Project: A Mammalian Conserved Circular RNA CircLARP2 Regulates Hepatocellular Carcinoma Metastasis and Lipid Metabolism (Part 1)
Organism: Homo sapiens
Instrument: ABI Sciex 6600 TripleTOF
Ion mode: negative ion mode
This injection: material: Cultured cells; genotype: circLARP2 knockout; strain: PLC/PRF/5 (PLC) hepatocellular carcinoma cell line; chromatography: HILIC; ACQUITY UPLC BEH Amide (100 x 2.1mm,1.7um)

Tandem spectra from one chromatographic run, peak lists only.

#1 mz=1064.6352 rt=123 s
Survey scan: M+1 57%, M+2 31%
| m/z | rel. int. |
|---|---|
| 192.051 | 37 |
| 253.214 | 19 |
| 289.095 | 19 |
| 327.226 | 19 |
| 333.083 | 37 |
| 476.270 | 9 |
| 714.515 | 100 |
| 716.522 | 28 |
| 788.552 | 68 |
| 1064.627 | 80 |

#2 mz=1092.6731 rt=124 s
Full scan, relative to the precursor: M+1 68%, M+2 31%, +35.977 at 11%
| m/z | rel. int. |
|---|---|
| 192.055 | 32 |
| 194.045 | 6 |
| 289.091 | 6 |
| 333.091 | 100 |
| 333.114 | 6 |
| 742.258 | 6 |
| 743.530 | 6 |
| 788.501 | 13 |
| 788.556 | 13 |
| 1064.613 | 13 |

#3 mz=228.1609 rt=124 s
| m/z | rel. int. |
|---|---|
| 59.019 | 50 |
| 61.989 | 100 |
| 61.993 | 100 |
| 61.998 | 100 |
| 69.011 | 100 |
| 79.958 | 100 |
| 148.028 | 100 |
| 150.061 | 50 |

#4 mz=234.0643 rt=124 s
| m/z | rel. int. |
|---|---|
| 61.989 | 50 |
| 89.026 | 50 |
| 148.023 | 50 |
| 191.048 | 100 |

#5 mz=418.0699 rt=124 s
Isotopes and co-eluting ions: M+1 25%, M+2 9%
| m/z | rel. int. |
|---|---|
| 59.014 | 4 |
| 60.016 | 2 |
| 61.989 | 21 |
| 74.005 | 53 |
| 158.980 | 2 |
| 171.056 | 8 |
| 192.049 | 100 |
| 193.055 | 4 |
| 277.021 | 4 |
| 289.100 | 4 |

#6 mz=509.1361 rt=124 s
| m/z | rel. int. |
|---|---|
| 59.010 | 19 |
| 61.984 | 19 |
| 74.005 | 78 |
| 169.095 | 58 |
| 171.058 | 39 |
| 192.043 | 78 |
| 255.114 | 39 |
| 281.244 | 100 |
| 287.133 | 97 |
| 355.073 | 39 |

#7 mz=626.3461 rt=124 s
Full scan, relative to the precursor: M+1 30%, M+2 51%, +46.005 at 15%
| m/z | rel. int. |
|---|---|
| 169.097 | 33 |
| 281.237 | 33 |
| 281.256 | 67 |
| 283.229 | 33 |
| 287.137 | 100 |
| 327.226 | 67 |
| 355.079 | 67 |
| 393.302 | 33 |
| 509.270 | 33 |
| 509.289 | 33 |

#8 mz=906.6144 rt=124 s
| m/z | rel. int. |
|---|---|
| 77.041 | 1 |
| 121.028 | 3 |
| 253.216 | 9 |
| 255.228 | 4 |
| 281.253 | 3 |
| 327.231 | 2 |
| 716.519 | 100 |
| 717.520 | 13 |
| 770.565 | 7 |
| 790.531 | 13 |

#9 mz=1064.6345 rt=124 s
| m/z | rel. int. |
|---|---|
| 192.047 | 10 |
| 333.091 | 16 |
| 333.101 | 10 |
| 716.526 | 100 |
| 717.527 | 21 |
| 770.561 | 21 |
| 790.527 | 10 |
| 790.542 | 16 |
| 906.602 | 16 |
| 1064.645 | 16 |

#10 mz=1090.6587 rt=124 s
| m/z | rel. int. |
|---|---|
| 192.040 | 20 |
| 333.076 | 20 |
| 333.091 | 60 |
| 716.522 | 100 |
| 770.549 | 20 |
| 770.580 | 40 |
| 790.527 | 40 |
| 906.645 | 40 |
| 1064.617 | 60 |
| 1090.674 | 60 |

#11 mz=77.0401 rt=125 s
| m/z | rel. int. |
|---|---|
| 59.969 | 100 |

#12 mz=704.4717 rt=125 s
| m/z | rel. int. |
|---|---|
| 78.959 | 67 |
| 138.983 | 67 |
| 152.993 | 33 |
| 216.076 | 100 |
| 227.206 | 67 |
| 241.214 | 100 |
| 253.214 | 67 |
| 254.215 | 67 |
| 255.231 | 100 |
| 687.459 | 100 |

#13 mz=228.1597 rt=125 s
| m/z | rel. int. |
|---|---|
| 59.011 | 20 |
| 61.994 | 40 |
| 69.006 | 20 |
| 71.993 | 40 |
| 74.009 | 40 |
| 79.964 | 40 |
| 98.006 | 20 |
| 117.031 | 20 |
| 148.025 | 100 |
| 167.142 | 40 |

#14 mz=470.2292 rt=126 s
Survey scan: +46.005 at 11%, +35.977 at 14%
| m/z | rel. int. |
|---|---|
| 61.984 | 8 |
| 74.022 | 8 |
| 115.038 | 8 |
| 192.049 | 23 |
| 216.074 | 8 |
| 238.255 | 16 |
| 307.279 | 100 |
| 339.256 | 23 |
| 351.271 | 50 |
| 355.071 | 16 |

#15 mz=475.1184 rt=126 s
| m/z | rel. int. |
|---|---|
| 119.945 | 50 |
| 152.994 | 50 |
| 157.078 | 50 |
| 191.100 | 50 |
| 192.044 | 50 |
| 216.069 | 50 |
| 281.249 | 50 |
| 282.253 | 100 |
| 287.142 | 100 |
| 307.272 | 100 |

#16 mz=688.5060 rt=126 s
| m/z | rel. int. |
|---|---|
| 192.051 | 13 |
| 227.199 | 22 |
| 253.214 | 100 |
| 254.224 | 6 |
| 255.228 | 13 |
| 281.253 | 9 |
| 391.240 | 6 |
| 452.293 | 6 |
| 645.430 | 9 |
| 645.462 | 13 |

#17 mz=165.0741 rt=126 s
| m/z | rel. int. |
|---|---|
| 42.004 | 37 |
| 44.014 | 24 |
| 61.997 | 24 |
| 72.992 | 61 |
| 101.043 | 49 |
| 103.060 | 100 |
| 108.058 | 49 |
| 117.039 | 61 |
| 119.054 | 99 |
| 147.040 | 37 |

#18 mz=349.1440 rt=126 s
| m/z | rel. int. |
|---|---|
| 108.058 | 67 |
| 117.030 | 33 |
| 119.053 | 100 |
| 130.057 | 67 |
| 216.080 | 67 |
| 217.085 | 67 |

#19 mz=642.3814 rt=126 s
| m/z | rel. int. |
|---|---|
| 121.028 | 50 |
| 192.046 | 100 |
| 214.044 | 50 |
| 281.247 | 100 |
| 478.328 | 50 |
| 506.319 | 50 |

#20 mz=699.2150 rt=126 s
| m/z | rel. int. |
|---|---|
| 192.048 | 100 |
| 253.212 | 35 |
| 254.222 | 26 |
| 255.229 | 18 |
| 279.231 | 26 |
| 280.244 | 18 |
| 281.256 | 64 |
| 287.135 | 87 |
| 365.115 | 46 |
| 417.236 | 44 |

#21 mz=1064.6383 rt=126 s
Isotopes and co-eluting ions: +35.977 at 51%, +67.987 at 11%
| m/z | rel. int. |
|---|---|
| 192.050 | 22 |
| 253.208 | 4 |
| 254.219 | 4 |
| 255.240 | 8 |
| 281.242 | 8 |
| 287.142 | 8 |
| 289.098 | 8 |
| 333.089 | 17 |
| 699.486 | 50 |
| 1064.642 | 100 |

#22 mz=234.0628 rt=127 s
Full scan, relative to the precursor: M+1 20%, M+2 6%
| m/z | rel. int. |
|---|---|
| 41.001 | 100 |
| 89.024 | 100 |
| 96.017 | 100 |
| 132.039 | 100 |
| 164.048 | 100 |

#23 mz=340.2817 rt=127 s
| m/z | rel. int. |
|---|---|
| 59.010 | 25 |
| 61.988 | 25 |
| 74.023 | 100 |
| 121.029 | 25 |
| 146.077 | 25 |
| 148.061 | 75 |
| 148.071 | 25 |
| 340.282 | 25 |

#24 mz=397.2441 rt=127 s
| m/z | rel. int. |
|---|---|
| 59.018 | 25 |
| 61.988 | 100 |
| 74.026 | 25 |
| 96.958 | 25 |
| 143.115 | 25 |
| 307.260 | 25 |
| 319.251 | 25 |
| 352.030 | 25 |

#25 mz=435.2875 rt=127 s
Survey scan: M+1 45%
| m/z | rel. int. |
|---|---|
| 61.988 | 5 |
| 78.961 | 10 |
| 110.984 | 26 |
| 121.026 | 5 |
| 152.991 | 10 |
| 171.061 | 5 |
| 192.050 | 5 |
| 397.219 | 10 |
| 403.251 | 10 |
| 435.292 | 100 |

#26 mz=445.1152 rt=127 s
| m/z | rel. int. |
|---|---|
| 59.013 | 10 |
| 78.913 | 10 |
| 110.986 | 10 |
| 192.046 | 21 |
| 194.039 | 10 |
| 223.177 | 10 |
| 267.178 | 10 |
| 301.165 | 10 |
| 435.277 | 100 |
| 436.289 | 21 |

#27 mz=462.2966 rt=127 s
| m/z | rel. int. |
|---|---|
| 61.985 | 100 |
| 168.044 | 50 |
| 192.036 | 50 |
| 192.048 | 50 |
| 196.031 | 100 |
| 223.023 | 50 |
| 255.116 | 50 |
| 281.237 | 50 |
| 287.150 | 100 |
| 435.286 | 100 |

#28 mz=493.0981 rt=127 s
| m/z | rel. int. |
|---|---|
| 121.937 | 50 |
| 192.050 | 100 |
| 196.039 | 50 |
| 223.030 | 50 |
| 433.251 | 50 |
| 462.290 | 50 |
| 462.315 | 50 |

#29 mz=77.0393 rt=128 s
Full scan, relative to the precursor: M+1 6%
| m/z | rel. int. |
|---|---|
| 59.970 | 100 |

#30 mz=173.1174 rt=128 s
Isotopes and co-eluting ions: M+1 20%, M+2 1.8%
| m/z | rel. int. |
|---|---|
| 57.032 | 20 |
| 71.050 | 20 |
| 79.960 | 80 |
| 98.957 | 80 |
| 108.023 | 20 |
| 127.108 | 20 |
| 136.934 | 100 |
| 154.944 | 40 |

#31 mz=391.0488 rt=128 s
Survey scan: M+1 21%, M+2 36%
| m/z | rel. int. |
|---|---|
| 59.013 | 6 |
| 71.990 | 6 |
| 74.008 | 64 |
| 117.032 | 6 |
| 158.054 | 6 |
| 171.054 | 11 |
| 192.048 | 100 |
| 195.097 | 6 |
| 255.107 | 6 |
| 255.231 | 11 |

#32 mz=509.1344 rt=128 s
| m/z | rel. int. |
|---|---|
| 74.005 | 18 |
| 114.037 | 18 |
| 152.995 | 18 |
| 157.075 | 18 |
| 169.097 | 45 |
| 176.997 | 36 |
| 192.050 | 45 |
| 255.112 | 27 |
| 281.254 | 70 |
| 287.133 | 100 |

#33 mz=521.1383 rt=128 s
| m/z | rel. int. |
|---|---|
| 61.987 | 20 |
| 74.005 | 40 |
| 165.054 | 40 |
| 169.095 | 20 |
| 171.060 | 40 |
| 192.046 | 100 |
| 227.035 | 20 |
| 281.247 | 60 |
| 287.138 | 40 |
| 289.098 | 40 |

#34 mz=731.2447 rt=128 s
| m/z | rel. int. |
|---|---|
| 158.034 | 40 |
| 192.046 | 40 |
| 250.052 | 40 |
| 253.221 | 40 |
| 255.231 | 80 |
| 256.235 | 60 |
| 267.230 | 100 |
| 281.247 | 80 |
| 287.145 | 100 |
| 365.110 | 80 |

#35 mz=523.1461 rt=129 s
| m/z | rel. int. |
|---|---|
| 111.057 | 8 |
| 192.044 | 17 |
| 238.253 | 17 |
| 250.265 | 17 |
| 287.145 | 25 |
| 306.317 | 17 |
| 307.280 | 100 |
| 339.259 | 44 |
| 351.261 | 25 |
| 355.066 | 17 |

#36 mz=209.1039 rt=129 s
| m/z | rel. int. |
|---|---|
| 59.014 | 100 |
| 77.041 | 33 |
| 85.027 | 33 |
| 88.040 | 33 |
| 105.953 | 67 |
| 108.051 | 33 |
| 108.061 | 33 |
| 121.036 | 67 |
| 127.111 | 33 |
| 137.021 | 33 |

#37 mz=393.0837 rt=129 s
| m/z | rel. int. |
|---|---|
| 59.013 | 25 |
| 61.988 | 8 |
| 74.008 | 47 |
| 75.999 | 17 |
| 96.957 | 8 |
| 135.028 | 25 |
| 192.053 | 100 |
| 194.045 | 17 |
| 249.059 | 17 |
| 252.000 | 17 |

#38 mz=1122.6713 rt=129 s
| m/z | rel. int. |
|---|---|
| 192.055 | 21 |
| 281.240 | 32 |
| 287.138 | 21 |
| 287.147 | 21 |
| 365.105 | 32 |
| 365.126 | 42 |
| 391.054 | 21 |
| 699.445 | 21 |
| 699.497 | 100 |
| 1122.685 | 53 |

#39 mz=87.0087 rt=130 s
| m/z | rel. int. |
|---|---|
| 41.008 | 100 |

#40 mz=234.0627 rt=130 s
| m/z | rel. int. |
|---|---|
| 65.013 | 100 |
| 92.018 | 100 |
| 95.012 | 100 |
| 95.021 | 100 |
| 121.026 | 100 |
| 147.027 | 100 |
| 149.040 | 100 |
| 191.044 | 100 |
| 191.064 | 100 |

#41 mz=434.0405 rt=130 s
| m/z | rel. int. |
|---|---|
| 61.991 | 25 |
| 74.006 | 75 |
| 121.025 | 25 |
| 192.046 | 100 |
| 312.089 | 25 |
| 375.025 | 50 |

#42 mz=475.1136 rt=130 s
| m/z | rel. int. |
|---|---|
| 87.006 | 33 |
| 142.974 | 22 |
| 149.063 | 22 |
| 157.080 | 22 |
| 158.027 | 22 |
| 169.093 | 33 |
| 174.057 | 33 |
| 192.050 | 44 |
| 255.119 | 22 |
| 287.135 | 100 |

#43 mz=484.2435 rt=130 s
| m/z | rel. int. |
|---|---|
| 169.102 | 50 |
| 192.050 | 100 |
| 255.114 | 25 |
| 287.119 | 50 |
| 287.142 | 50 |
| 288.139 | 25 |

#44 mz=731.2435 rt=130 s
| m/z | rel. int. |
|---|---|
| 158.031 | 12 |
| 250.056 | 12 |
| 253.217 | 19 |
| 255.224 | 12 |
| 267.226 | 12 |
| 281.244 | 25 |
| 287.145 | 72 |
| 365.118 | 100 |
| 506.326 | 25 |
| 506.341 | 12 |

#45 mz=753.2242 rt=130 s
| m/z | rel. int. |
|---|---|
| 287.140 | 20 |
| 355.074 | 10 |
| 365.113 | 16 |
| 387.102 | 16 |
| 546.123 | 13 |
| 671.480 | 10 |
| 731.465 | 10 |
| 731.530 | 18 |
| 731.571 | 13 |
| 753.221 | 100 |

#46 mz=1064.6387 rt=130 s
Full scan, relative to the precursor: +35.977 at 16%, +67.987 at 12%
| m/z | rel. int. |
|---|---|
| 192.048 | 72 |
| 287.131 | 43 |
| 287.147 | 29 |
| 333.089 | 43 |
| 355.074 | 29 |
| 387.107 | 43 |
| 753.218 | 100 |
| 753.565 | 43 |
| 754.224 | 58 |
| 1064.651 | 58 |

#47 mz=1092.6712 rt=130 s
| m/z | rel. int. |
|---|---|
| 74.008 | 10 |
| 192.050 | 60 |
| 289.101 | 31 |
| 333.086 | 100 |
| 355.071 | 10 |
| 387.102 | 10 |
| 744.527 | 10 |
| 753.233 | 20 |
| 1064.624 | 31 |
| 1064.651 | 41 |

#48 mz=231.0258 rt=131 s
| m/z | rel. int. |
|---|---|
| 61.991 | 100 |
| 77.045 | 50 |
| 83.052 | 50 |
| 87.007 | 50 |
| 91.053 | 50 |
| 154.946 | 50 |

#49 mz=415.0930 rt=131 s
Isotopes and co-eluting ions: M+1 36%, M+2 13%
| m/z | rel. int. |
|---|---|
| 59.015 | 15 |
| 71.992 | 10 |
| 74.008 | 100 |
| 87.011 | 10 |
| 121.030 | 10 |
| 158.059 | 5 |
| 171.058 | 19 |
| 171.069 | 5 |
| 192.046 | 92 |
| 193.052 | 10 |

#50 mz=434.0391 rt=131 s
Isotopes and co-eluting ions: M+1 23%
| m/z | rel. int. |
|---|---|
| 61.988 | 8 |
| 71.992 | 4 |
| 74.008 | 16 |
| 116.908 | 4 |
| 171.054 | 8 |
| 192.050 | 100 |
| 277.026 | 8 |
| 289.122 | 4 |
| 375.000 | 4 |
| 375.022 | 4 |

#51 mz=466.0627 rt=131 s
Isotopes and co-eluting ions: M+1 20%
| m/z | rel. int. |
|---|---|
| 61.989 | 100 |
| 100.930 | 25 |
| 149.058 | 25 |
| 158.025 | 25 |
| 169.099 | 50 |
| 171.047 | 25 |
| 174.057 | 50 |
| 192.048 | 75 |
| 255.114 | 50 |
| 287.138 | 50 |

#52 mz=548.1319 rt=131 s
| m/z | rel. int. |
|---|---|
| 121.030 | 100 |
| 192.050 | 100 |

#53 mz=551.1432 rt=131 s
| m/z | rel. int. |
|---|---|
| 163.040 | 100 |

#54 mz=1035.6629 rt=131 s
| m/z | rel. int. |
|---|---|
| 192.046 | 38 |
| 287.135 | 19 |
| 289.101 | 19 |
| 365.121 | 19 |
| 387.099 | 38 |
| 548.125 | 19 |
| 580.144 | 19 |
| 689.544 | 19 |
| 721.195 | 100 |
| 1035.674 | 38 |

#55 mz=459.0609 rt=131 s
| m/z | rel. int. |
|---|---|
| 61.989 | 14 |
| 62.964 | 7 |
| 74.005 | 14 |
| 78.956 | 7 |
| 110.984 | 14 |
| 174.050 | 14 |
| 192.050 | 100 |
| 281.056 | 14 |
| 377.243 | 14 |
| 409.273 | 88 |

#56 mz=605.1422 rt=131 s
| m/z | rel. int. |
|---|---|
| 135.027 | 33 |
| 171.058 | 33 |
| 171.096 | 33 |
| 192.046 | 100 |
| 249.071 | 100 |
| 287.133 | 67 |
| 289.103 | 67 |
| 464.105 | 67 |
| 531.314 | 67 |
| 605.135 | 67 |

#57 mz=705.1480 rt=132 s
| m/z | rel. int. |
|---|---|
| 192.050 | 100 |
| 227.202 | 16 |
| 241.210 | 16 |
| 255.226 | 16 |
| 256.231 | 16 |
| 269.246 | 16 |
| 287.135 | 16 |
| 289.098 | 33 |
| 333.084 | 16 |
| 687.464 | 25 |

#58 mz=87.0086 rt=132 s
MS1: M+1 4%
| m/z | rel. int. |
|---|---|
| 41.008 | 100 |

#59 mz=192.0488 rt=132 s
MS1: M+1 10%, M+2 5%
| m/z | rel. int. |
|---|---|
| 42.000 | 2 |
| 46.995 | 2 |
| 71.993 | 30 |
| 74.005 | 100 |
| 91.055 | 4 |
| 99.990 | 2 |
| 117.035 | 3 |
| 134.018 | 2 |
| 177.029 | 2 |

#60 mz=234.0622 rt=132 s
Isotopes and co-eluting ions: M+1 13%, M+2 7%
| m/z | rel. int. |
|---|---|
| 71.990 | 34 |
| 74.007 | 100 |
| 91.053 | 17 |
| 94.027 | 17 |
| 95.010 | 17 |
| 117.035 | 17 |
| 119.034 | 17 |
| 122.030 | 34 |
| 134.023 | 34 |
| 137.041 | 17 |
